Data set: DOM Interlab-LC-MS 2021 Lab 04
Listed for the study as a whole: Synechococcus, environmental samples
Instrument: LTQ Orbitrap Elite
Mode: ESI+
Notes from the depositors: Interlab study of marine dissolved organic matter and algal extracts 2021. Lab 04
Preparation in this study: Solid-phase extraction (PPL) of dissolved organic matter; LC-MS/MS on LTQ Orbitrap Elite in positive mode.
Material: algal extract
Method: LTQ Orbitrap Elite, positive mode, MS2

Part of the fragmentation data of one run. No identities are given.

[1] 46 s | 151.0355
51.9973	2
97.1134	2
106.0043	6
111.0094	13
118.9383	2
128.0196	19
129.0206	100
146.0306	5
147.0315	26

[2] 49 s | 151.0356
61.9018	5
110.0088	12
120.1178	4
128.0196	100
146.0301	29

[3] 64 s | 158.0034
53.9048	2
70.9628	2
97.0077	4
102.0913	6
106.9920	41
111.9099	2
116.0468	2
125.0028	100
152.9982	8
158.0037	4

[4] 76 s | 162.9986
88.0199	5
116.9666	37
139.9825	100

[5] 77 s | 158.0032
66.0369	3
102.0912	6
106.9921	40
120.0146	3
125.0028	100
152.9971	7
158.0024	5

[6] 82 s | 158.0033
102.0917	8
103.9292	3
106.9922	38
125.0028	100
128.8692	4
152.9980	8

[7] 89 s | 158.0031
57.8992	3
59.9501	3
80.9789	3
102.0911	8
106.9921	37
125.0029	100
152.9971	3
158.0029	5

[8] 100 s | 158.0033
58.9048	3
97.0072	4
102.0910	6
106.9922	40
118.9496	3
125.0029	100
134.9870	2
152.9975	8
158.0030	6

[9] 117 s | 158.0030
78.9968	3
82.9298	3
97.0079	3
102.0912	7
103.9201	2
106.9921	40
125.0027	100
125.9723	3
128.1146	2
134.9871	3
152.9981	5

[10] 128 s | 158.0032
97.0076	5
102.0912	6
106.9919	36
125.0028	100
131.1393	6
140.9429	3
151.8622	4
152.9975	6
158.0027	6

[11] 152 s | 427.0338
79.9139	7
99.9929	5
244.0814	9
269.1147	72
271.1299	19
275.7831	5
285.1147	5
288.2274	5
299.1264	7
340.2753	5
369.3328	5
378.3626	5
417.9507	5
427.0379	100

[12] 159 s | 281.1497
56.0869	5
119.1080	6
120.9635	5
129.1135	7
136.0625	10
173.9039	8
199.9401	6
239.1050	5
263.1410	11
281.1519	100

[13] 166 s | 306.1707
54.0798	3
89.9465	3
91.8615	3
92.9838	3
96.0810	8
103.9703	3
105.0961	3
118.1368	3
124.1419	3
190.1001	3
266.1754	3
274.1467	12
303.1236	3
306.1721	100

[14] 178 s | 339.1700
86.0240	5
91.9693	4
161.9490	5
165.0060	4
192.0151	5
204.1971	5
226.0836	42
267.1844	9
277.1692	13
293.1143	5
296.0458	5
321.1542	9
330.3011	5
339.1669	100

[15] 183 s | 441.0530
99.9632	3
223.1083	7
226.0709	7
227.1006	6
241.1185	5
258.0972	9
271.0937	9
283.1299	86
285.1454	39
299.1241	6
313.1405	18
314.1472	3
343.2472	3
441.0530	100

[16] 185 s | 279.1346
59.0445	3
65.0251	3
75.9172	3
115.9022	3
116.8633	4
119.9181	3
134.8771	4
147.0531	3
163.0877	7
203.1319	4
247.1101	8
261.1253	12
279.1371	100

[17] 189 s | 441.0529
226.0731	6
227.1054	6
241.1196	6
253.1213	9
258.0984	7
267.1378	6
271.0958	7
283.1294	96
285.1451	64
299.1260	10
313.1395	16
314.1488	6
319.1116	5
441.0535	100

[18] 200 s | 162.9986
53.0661	3
62.0471	3
66.0796	3
85.0196	3
116.9665	41
139.9826	100
157.9940	4
159.8097	3

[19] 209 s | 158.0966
68.9974	3
73.9170	2
81.9998	2
90.9905	2
102.0920	3
106.9922	11
119.9518	2
125.0028	32
127.9900	3
142.1328	2
158.0970	100

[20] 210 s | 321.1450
89.0292	5
122.0121	5
123.8707	5
125.8821	5
140.8730	5
276.1515	5
279.1042	5
289.0879	6
289.1215	11
303.1351	17
321.1474	100

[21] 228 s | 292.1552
73.9656	5
82.0293	5
85.8792	4
92.1200	4
115.8447	4
121.1144	4
125.9755	7
129.9527	4
151.9538	5
187.1107	4
225.1823	5
254.9178	5
286.2884	4
292.1578	100

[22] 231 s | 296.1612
50.9056	6
63.9525	6
83.8670	6
88.0264	6
108.8544	6
129.9831	6
137.8329	9
151.0619	6
236.1931	7
243.2909	7
296.1625	100

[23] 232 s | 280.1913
53.0795	2
59.8879	3
146.9605	3
210.2132	4
230.0822	5
248.0921	4
262.1096	6
262.1470	4
269.3229	3
280.1932	100

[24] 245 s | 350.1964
79.0588	5
84.9847	5
103.9751	5
118.0816	5
136.8669	5
180.8395	5
210.0238	5
294.7856	6
299.8654	6
318.1512	8
320.1916	5
332.1166	9
345.3448	8
350.1985	100

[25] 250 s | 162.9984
61.8861	4
100.1061	5
107.9153	5
108.9799	5
116.9664	29
117.0009	5
139.9824	100
148.0121	5
154.0202	5

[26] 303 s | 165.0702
62.0884	6
62.9090	6
78.9134	6
98.8615	6
132.9770	7
136.8828	6
137.0970	20
165.0703	100

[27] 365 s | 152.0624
56.9338	5
71.9733	6
86.9087	6
90.1063	7
91.0731	6
98.9326	8
106.0421	7
107.9604	15
124.0839	8
130.1508	7
130.8454	6
152.0623	100

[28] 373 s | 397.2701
54.9867	3
82.9827	3
107.9893	3
180.8413	2
181.9704	3
199.0958	3
240.0788	3
249.8040	3
273.2131	3
279.2448	22
297.2525	13
376.0008	3
379.2597	15
397.2712	100

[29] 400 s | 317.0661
302.0433	33
317.0667	100

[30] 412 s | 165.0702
80.0914	6
83.8693	7
94.9609	6
105.0674	6
118.0436	6
123.1186	8
123.9643	6
137.0970	27
138.0927	7
165.0707	100
